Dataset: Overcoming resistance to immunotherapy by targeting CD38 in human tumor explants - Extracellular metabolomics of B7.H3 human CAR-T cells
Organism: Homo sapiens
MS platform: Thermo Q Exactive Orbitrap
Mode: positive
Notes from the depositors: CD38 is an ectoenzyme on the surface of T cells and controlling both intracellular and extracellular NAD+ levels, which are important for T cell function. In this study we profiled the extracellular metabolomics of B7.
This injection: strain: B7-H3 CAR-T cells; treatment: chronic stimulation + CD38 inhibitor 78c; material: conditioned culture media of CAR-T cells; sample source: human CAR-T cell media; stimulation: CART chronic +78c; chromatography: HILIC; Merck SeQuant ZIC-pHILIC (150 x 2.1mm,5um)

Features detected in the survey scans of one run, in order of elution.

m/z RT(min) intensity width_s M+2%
137.082 0.06 1.6e6 6 -
122.071 0.06 1.4e6 6 -
136.087 0.06 1.0e6 6 -
126.103 0.06 5.5e5 6 -
155.093 0.06 4.9e5 6 -
150.103 0.06 4.4e5 6 -
138.103 0.06 4.4e5 6 -
148.087 0.06 4.3e5 6 -
220.119 0.06 3.9e5 6 -
161.082 0.06 3.3e5 6 -
169.109 0.08 3.8e5 6 -
154.990 0.10 1.2e6 5 -
85.076 0.30 1.4e6 5 -
103.087 0.30 6.9e5 5 -
171.113 0.38 3.5e6 11 -
85.076 0.40 1.6e6 5 -
103.087 0.40 6.5e5 5 -
87.092 0.40 3.4e5 5 -
111.092 0.44 3.9e5 7 -
171.113 0.52 3.7e6 11 -
103.087 0.52 4.9e5 11 -
98.071 0.56 1.5e6 7 -
117.066 0.56 3.6e5 8 -
85.076 0.62 1.5e6 5 -
118.086 0.68 3.2e6 7 -
73.076 0.76 3.2e6 10 -
98.071 0.76 2.9e6 8 -
137.082 0.76 2.2e6 7 -
140.082 0.76 2.2e6 10 -
151.098 0.76 1.3e6 10 -
101.071 0.76 1.2e6 5 -
97.076 0.76 1.1e6 5 -
154.098 0.76 1.1e6 23 -
179.093 0.76 1.0e6 23 -
163.098 0.76 9.0e5 26 -
149.082 0.76 8.0e5 27 -
117.066 0.76 7.4e5 5 -
193.109 0.76 7.4e5 25 -
170.093 0.76 7.3e5 16 -
167.093 0.76 7.1e5 25 -
155.093 0.76 6.9e5 7 -
123.067 0.76 6.0e5 19 -
165.077 0.76 5.9e5 25 -
175.098 0.76 5.8e5 26 -
169.109 0.76 5.5e5 11 -
141.077 0.76 5.4e5 5 -
145.097 0.76 5.2e5 14 -
164.093 0.76 4.8e5 51 -
144.113 0.76 4.8e5 17 -
150.103 0.76 4.7e5 23 -
191.093 0.76 4.7e5 26 -
202.109 0.76 4.7e5 26 -
220.119 0.76 4.5e5 19 -
142.098 0.76 4.4e5 14 -
194.104 0.76 4.1e5 10 -
206.104 0.76 4.1e5 23 -
197.104 0.76 4.0e5 22 -
205.109 0.76 4.0e5 25 -
176.093 0.76 3.9e5 8 -
131.082 0.76 3.8e5 7 -
188.093 0.76 3.7e5 74 -
209.104 0.76 3.7e5 8 -
87.055 0.76 3.7e5 10 -
177.114 0.76 3.7e5 25 -
178.109 0.76 3.7e5 25 -
142.061 0.76 3.6e5 17 -
195.088 0.76 3.5e5 26 -
183.088 0.76 3.5e5 10 -
232.119 0.76 3.3e5 18 -
150.066 0.76 3.2e5 94 -
89.071 0.76 3.2e5 10 -
85.076 0.93 7.3e5 5 -
103.087 0.93 3.9e5 5 -
85.076 1.11 1.1e6 5 -
103.087 1.11 4.9e5 5 -
211.181 1.11 4.6e5 66 -
137.082 1.23 1.7e6 14 -
155.093 1.23 5.9e5 14 -
117.066 1.23 5.6e5 6 -
208.120 1.23 3.3e5 14 -
103.087 1.31 4.3e5 10 -
98.071 1.39 2.0e6 10 -
144.982 1.43 5.2e5 99 -
104.071 1.45 3.1e6 53 -
85.076 1.49 1.1e6 5 -
103.087 1.49 5.3e5 5 -
381.298 1.57 5.1e5 10 -
391.284 1.61 3.5e6 13 -
638.337 1.61 1.9e6 10 -
680.480 1.61 1.6e6 12 12
637.306 1.61 1.3e6 9 -
554.176 1.61 9.1e5 10 30
934.641 1.61 8.8e5 9 23
621.311 1.61 8.5e5 9 -
702.213 1.61 7.6e5 10 49
629.192 1.61 5.8e5 14 -
776.232 1.61 4.8e5 12 -
684.203 1.61 4.4e5 14 49
801.553 1.61 4.1e5 10 -
463.131 1.61 4.1e5 10 -
777.233 1.61 4.1e5 12 -
619.527 1.61 4.0e5 18 -
548.302 1.61 3.8e5 12 -
850.251 1.61 3.8e5 12 57
659.288 1.61 3.2e5 3 -
665.533 1.61 3.2e5 12 -
663.454 1.63 1.4e6 13 -
455.335 1.63 1.1e6 18 -
660.578 1.63 1.0e6 14 -
832.586 1.63 1.0e6 13 -
371.101 1.63 8.5e5 13 -
566.303 1.63 7.4e5 15 -
586.541 1.63 7.4e5 16 -
531.275 1.63 3.9e5 12 -
790.576 1.63 3.9e5 12 -
644.907 1.63 3.7e5 7 -
854.584 1.63 3.6e5 12 -
758.221 1.63 3.4e5 13 -
98.071 1.65 1.9e6 3 -
634.453 1.65 4.4e5 12 -
615.723 1.65 3.6e5 7 -
834.601 1.67 2.7e6 14 -
741.640 1.67 2.6e6 12 -
758.569 1.67 2.4e6 15 -
806.569 1.67 2.4e6 14 -
486.346 1.67 1.7e6 13 -
628.182 1.67 1.6e6 8 -
480.316 1.67 1.5e6 16 -
747.594 1.67 1.1e6 10 -
433.352 1.67 7.9e5 15 -
460.294 1.67 7.1e5 13 -
297.082 1.67 6.5e5 14 -
766.532 1.67 6.2e5 13 -
678.479 1.67 5.8e5 13 -
504.321 1.67 5.6e5 12 -
468.390 1.67 5.4e5 17 -
794.604 1.67 5.3e5 13 -
593.377 1.67 4.5e5 8 -
732.615 1.67 4.5e5 12 -
735.534 1.67 4.2e5 16 -
608.219 1.67 3.9e5 9 -
846.609 1.67 3.6e5 9 -
79.510 1.67 3.4e5 12 -
336.311 1.67 3.3e5 13 -
416.267 1.67 3.2e5 13 -
601.049 1.67 3.2e5 9 -
719.560 1.69 3.1e6 14 10
450.379 1.69 3.0e6 14 -
782.569 1.69 2.4e6 13 -
788.614 1.69 2.0e6 16 12
784.585 1.69 1.9e6 15 -
836.615 1.69 1.9e6 15 22
732.554 1.69 1.5e6 14 23
79.400 1.69 1.2e6 12 -
413.307 1.69 1.1e6 13 -
818.576 1.69 1.1e6 10 29
369.351 1.69 1.1e6 14 83
718.565 1.69 8.4e5 15 -
79.399 1.69 8.2e5 12 -
614.572 1.69 7.8e5 17 -
722.506 1.69 7.1e5 12 -
813.683 1.69 6.5e5 15 -
675.543 1.69 6.2e5 13 -
441.338 1.69 6.1e5 9 -
746.570 1.69 5.7e5 12 -
380.337 1.69 5.6e5 14 -
817.583 1.69 5.4e5 13 -
833.589 1.69 5.4e5 14 -
746.601 1.69 5.3e5 9 -
785.651 1.69 5.2e5 14 -
584.243 1.69 5.1e5 16 -
766.572 1.69 5.1e5 14 -
79.511 1.69 5.0e5 13 -
428.306 1.69 5.0e5 20 -
615.891 1.69 4.8e5 7 -
774.600 1.69 4.6e5 15 -
697.578 1.69 4.5e5 12 -
637.403 1.69 4.2e5 16 -
556.442 1.69 4.1e5 16 -
772.584 1.69 4.1e5 15 -
388.378 1.69 3.9e5 13 -
590.426 1.69 3.9e5 12 -
707.503 1.69 3.7e5 14 -
474.310 1.69 3.6e5 13 -
622.894 1.69 3.2e5 10 -
390.321 1.71 2.3e6 16 -
405.321 1.71 1.9e6 15 -
313.274 1.71 1.9e6 17 -
415.342 1.71 1.9e6 14 -
701.559 1.71 1.9e6 14 -
76.285 1.71 1.0e6 13 -
651.535 1.71 9.4e5 13 -
399.251 1.71 9.2e5 14 -
341.305 1.71 8.7e5 17 -
792.589 1.71 8.5e5 13 -
359.316 1.71 7.3e5 14 -
679.565 1.71 7.0e5 11 -
223.064 1.71 6.9e5 20 -
690.533 1.71 6.1e5 15 -
512.417 1.71 5.9e5 15 -
688.609 1.71 5.8e5 13 -
438.379 1.71 5.5e5 16 -
744.590 1.71 5.2e5 10 -
394.353 1.71 4.9e5 17 -
669.548 1.71 4.7e5 10 -
728.585 1.71 4.6e5 10 -
789.552 1.71 4.6e5 11 -
731.604 1.71 4.4e5 13 -
772.507 1.71 4.3e5 13 -
415.183 1.71 4.3e5 8 -
76.397 1.71 4.1e5 12 -
822.600 1.71 3.7e5 12 -
689.557 1.71 3.6e5 17 -
551.504 1.71 3.5e5 13 -
652.245 1.71 3.5e5 9 -
768.589 1.71 3.5e5 14 -
600.469 1.71 3.5e5 14 -
398.242 1.71 3.4e5 12 -
485.272 1.71 3.2e5 18 -
780.553 1.71 3.2e5 15 -
355.284 1.73 3.2e6 16 -
452.285 1.73 3.0e6 14 -
691.529 1.73 2.4e6 16 -
798.533 1.73 1.2e6 13 -
790.545 1.73 1.2e6 10 14
331.284 1.73 1.1e6 17 -
729.590 1.73 1.1e6 13 -
811.667 1.73 8.9e5 15 -
76.284 1.73 7.5e5 13 -
451.289 1.73 6.8e5 13 -
424.364 1.73 5.0e5 17 -
479.320 1.73 4.3e5 13 -
357.147 1.73 4.3e5 13 -
482.406 1.73 4.1e5 16 -
343.132 1.73 3.3e5 13 -
373.295 1.74 1.4e6 16 -
184.073 1.74 3.4e5 14 -
295.117 1.76 7.4e5 16 -
299.258 1.76 4.6e5 15 -
348.311 1.76 3.6e5 16 -
797.536 1.76 3.5e5 10 -
700.553 1.76 3.3e5 12 -
281.138 1.78 3.2e6 15 -
437.194 1.78 3.0e6 15 -
362.290 1.78 2.6e6 14 -
427.303 1.78 2.0e6 20 -
387.193 1.78 1.9e6 15 -
135.080 1.78 1.9e6 16 -
345.263 1.78 1.8e6 15 -
536.213 1.78 1.4e6 15 -
484.190 1.78 1.3e6 12 -
343.154 1.78 1.2e6 17 -
352.160 1.78 1.1e6 13 -
692.532 1.78 9.8e5 16 -
329.005 1.78 9.5e5 13 -
457.240 1.78 7.2e5 17 -
453.168 1.78 6.4e5 15 -
271.227 1.78 6.2e5 13 -
431.161 1.78 5.9e5 10 -
799.536 1.78 5.6e5 14 -
107.086 1.78 4.6e5 16 -
404.301 1.78 3.9e5 14 -
442.338 1.78 3.8e5 12 -
524.372 1.80 3.0e6 22 -
118.065 1.80 2.9e6 15 -
770.501 1.80 2.4e6 13 -
367.245 1.80 1.2e6 15 -
327.232 1.80 1.2e6 13 -
441.208 1.80 9.7e5 14 -
596.364 1.80 9.1e5 9 -
378.264 1.80 9.0e5 13 -
327.008 1.80 8.9e5 14 -
397.201 1.80 8.5e5 13 -
325.216 1.80 7.5e5 13 -
383.219 1.80 7.0e5 12 -
321.242 1.80 6.1e5 12 -
303.232 1.80 5.9e5 12 -
658.543 1.80 4.9e5 12 -
624.395 1.80 4.8e5 7 -
743.278 1.80 4.5e5 12 -
275.113 1.80 4.1e5 9 -
329.268 1.80 3.8e5 13 -
330.264 1.80 3.5e5 9 -
105.033 1.82 1.5e6 15 -
343.227 1.82 9.8e5 12 -
458.234 1.82 9.7e5 17 -
487.281 1.82 8.7e5 10 -
319.227 1.82 8.2e5 13 -
395.277 1.82 7.3e5 20 -
297.242 1.82 6.5e5 12 -
769.504 1.82 6.3e5 13 -
267.195 1.82 5.7e5 15 -
380.279 1.82 5.4e5 12 -
345.242 1.82 5.2e5 14 -
171.138 1.82 4.1e5 9 -
164.079 1.82 3.9e5 16 -
634.375 1.82 3.4e5 12 -
253.216 1.82 3.3e5 14 -
341.232 1.82 3.2e5 12 -
106.014 1.84 3.0e6 10 -
460.269 1.84 1.3e6 12 -
438.197 1.84 8.7e5 15 -
360.180 1.84 7.8e5 15 -
384.296 1.84 7.7e5 9 -
301.216 1.84 7.1e5 13 -
351.180 1.84 6.5e5 9 -
359.221 1.84 6.4e5 10 -
147.040 1.84 6.2e5 9 -
473.265 1.84 4.9e5 13 -
277.216 1.84 4.3e5 10 -
354.264 1.84 4.2e5 13 -
235.165 1.84 4.1e5 9 -
535.217 1.84 3.9e5 15 -
249.185 1.84 3.7e5 10 -
299.222 1.84 3.5e5 12 -
341.211 1.84 3.4e5 10 -
162.076 1.86 2.2e6 10 -
316.212 1.86 1.5e6 14 -
276.196 1.86 5.8e5 10 -
317.211 1.86 5.8e5 12 -
357.205 1.86 4.3e5 9 -
279.232 1.86 4.3e5 12 -
280.137 1.86 4.2e5 8 -
290.171 1.86 4.1e5 10 -
369.263 1.86 3.8e5 15 -
401.230 1.86 3.6e5 7 -
404.219 1.86 3.3e5 14 -
163.075 1.88 3.6e6 17 -
313.237 1.88 8.9e5 11 -
239.128 1.88 7.4e5 8 -
337.237 1.88 5.3e5 10 -
375.216 1.88 4.8e5 9 -
251.200 1.88 4.0e5 7 -
309.227 1.90 1.5e6 8 -
295.227 1.90 1.3e6 14 -
192.138 1.90 1.1e6 8 -
353.230 1.90 1.1e6 6 -
98.071 1.90 7.7e5 11 -
379.248 1.90 7.2e5 9 -
296.131 1.90 6.9e5 7 -
269.211 1.90 6.5e5 8 -
357.236 1.90 5.0e5 8 -
377.231 1.90 4.7e5 9 -
285.206 1.90 4.6e5 10 -
255.159 1.90 4.6e5 5 -
309.205 1.90 3.9e5 8 -
311.221 1.90 3.8e5 8 -
269.138 1.90 3.8e5 6 -
281.174 1.90 3.6e5 9 -
333.206 1.90 3.5e5 7 -
331.248 1.92 1.5e6 15 -
86.096 1.92 9.3e5 14 -
482.361 1.92 5.5e5 8 -
113.060 1.92 4.8e5 7 -
496.340 1.94 2.8e6 21 -
251.185 1.94 2.3e6 8 -
652.412 1.94 1.7e6 15 -
464.283 1.94 1.5e6 13 -
740.464 1.94 6.3e5 14 -
564.359 1.96 3.6e6 11 -
482.294 1.96 1.3e6 8 -
696.437 1.96 1.3e6 16 -
343.168 1.96 1.1e6 7 -
211.096 1.96 9.6e5 11 -
606.344 1.96 7.7e5 13 -
608.386 1.97 2.5e6 15 -
176.062 1.97 1.9e6 11 -
100.021 1.97 1.6e6 11 -
210.149 1.97 1.6e6 10 -
87.026 1.97 1.5e6 10 -
335.221 1.97 1.3e6 13 -
115.036 1.97 1.2e6 7 -
335.151 1.97 9.9e5 11 -
466.201 1.97 8.5e5 8 -
198.053 1.99 2.8e6 11 -
393.159 1.99 2.7e6 9 -
217.064 1.99 2.1e6 11 -
500.305 1.99 1.8e6 7 -
75.026 1.99 7.0e5 6 -
76.798 2.01 3.3e6 8 -
510.170 2.01 2.2e6 9 -
313.098 2.01 2.0e6 9 -
379.070 2.01 1.4e6 17 -
76.909 2.01 1.2e6 9 -
182.025 2.01 1.1e6 9 -
230.248 2.01 1.1e6 14 -
707.160 2.01 1.0e6 8 -
289.100 2.01 9.5e5 8 -
291.116 2.01 9.4e5 10 -
375.098 2.01 8.5e5 21 -
310.110 2.01 6.7e5 9 -
91.736 2.01 5.0e5 13 -
517.331 2.03 3.1e6 10 -
161.040 2.03 3.1e6 11 -
177.068 2.03 2.9e6 10 -
120.081 2.03 2.3e6 8 -
83.775 2.03 1.9e6 11 -
76.797 2.03 1.6e6 10 -
240.232 2.03 1.1e6 10 -
76.908 2.03 7.8e5 8 -
